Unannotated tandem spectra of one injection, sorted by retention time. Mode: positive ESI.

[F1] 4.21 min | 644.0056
644.0123   999, 600.0201   141, 413.3167   134, 362.1419   131, 423.2304   114,
224.1014   110, 226.9597   100, 597.4936   100, 606.1348   100, 345.9828   93,
473.2057   93, 582.9949   93, 616.6149   93, 161.1327   90

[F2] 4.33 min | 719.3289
299.1400   999, 301.1566   546, 587.2820   398, 584.2631   219, 588.2863   216,
297.1257   201, 180.0987   184, 464.2238   184, 583.2589   179, 585.2640   146,
717.3009   138, 584.2173   133, 586.4979   116, 425.1038   108

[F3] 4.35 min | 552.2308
529.2092   999, 413.2382   479, 530.2151   393, 493.1909   308, 531.2106   267,
431.2422   243, 511.2085   205, 349.1675   164, 395.2251   164, 414.2378   164,
396.2269   147, 454.2977   144, 414.3229   133, 447.2375   133

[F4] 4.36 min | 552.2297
529.2150   999, 511.2037   433, 493.1971   360, 413.2319   264, 395.2224   256,
431.2470   210, 414.2427   157, 530.2100   153, 531.2294   139, 201.1673   99,
512.1857   99, 520.6849   93, 249.0755   91, 533.2222   91

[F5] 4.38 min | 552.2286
529.2158   999, 413.2394   360, 493.1875   308, 511.2050   304, 530.2339   211,
414.2424   168, 449.2561   162, 395.2256   153, 431.2430   145, 531.2186   142,
273.0009   104, 396.2342   95, 319.1583   93, 163.1486   86

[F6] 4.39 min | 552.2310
529.2155   999, 511.2048   397, 530.2206   291, 413.2410   222, 395.2311   196,
431.2524   187, 493.1944   172, 414.2406   127, 512.2084   85, 289.1061   84,
413.2040   69, 396.2168   68, 269.1004   66, 547.2266   60

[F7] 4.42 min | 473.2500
357.2785   999, 375.2859   223, 275.2031   172, 195.1395   152, 141.0939   139,
135.1209   124, 300.6817   116, 140.0638   111, 149.1299   111, 211.9655   89,
175.1572   83, 131.0798   81, 275.1748   81, 301.1912   78

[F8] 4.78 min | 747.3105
299.1403   999, 461.1888   370, 300.1396   108, 585.2711   104, 462.1931   100,
608.9608   86, 461.1428   84, 705.8961   75, 633.2386   61, 239.1196   59,
656.2294   59, 464.2038   57, 745.2577   54, 299.0992   52

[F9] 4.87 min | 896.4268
285.2425   999, 504.2732   708, 505.2731   390, 286.2473   166, 811.0229   166,
534.2818   163, 486.2584   152, 504.3169   129, 515.9295   129, 170.0713   115,
715.5435   115, 285.0841   112, 715.3248   112, 299.0096   108

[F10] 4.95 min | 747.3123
299.1389   999, 461.1867   874, 462.2007   192, 241.1336   178, 300.1465   157,
380.7645   101, 705.9709   97, 586.2578   85, 397.0619   79, 465.4810   77,
85.0256   75, 534.2788   69, 604.9470   69, 613.0538   69

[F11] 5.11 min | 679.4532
679.4591   999, 299.1298   147, 677.6605   131, 631.7899   112, 222.0750   105,
437.0457   105, 652.9099   105, 375.1787   99, 622.0064   99, 229.0398   93,
340.0512   93, 365.1375   93, 335.0675   89, 416.1740   89

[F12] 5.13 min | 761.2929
475.1701   999, 299.1390   527, 476.1779   330, 300.1479   172, 241.1339   155,
457.1660   95, 761.2927   93, 475.0630   78, 477.1784   71, 362.8486   62,
458.1686   61, 731.0208   61, 315.1290   58, 253.1312   55

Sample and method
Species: Homo sapiens
MS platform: impact
Preparation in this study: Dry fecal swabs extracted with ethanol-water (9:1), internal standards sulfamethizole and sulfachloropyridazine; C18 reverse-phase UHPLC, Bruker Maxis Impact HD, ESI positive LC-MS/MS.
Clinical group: healthy
Material: feces
Time: day 18
Method: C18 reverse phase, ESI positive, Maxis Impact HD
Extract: ethanol-water (9:1)
Title: Malawi Legume Study
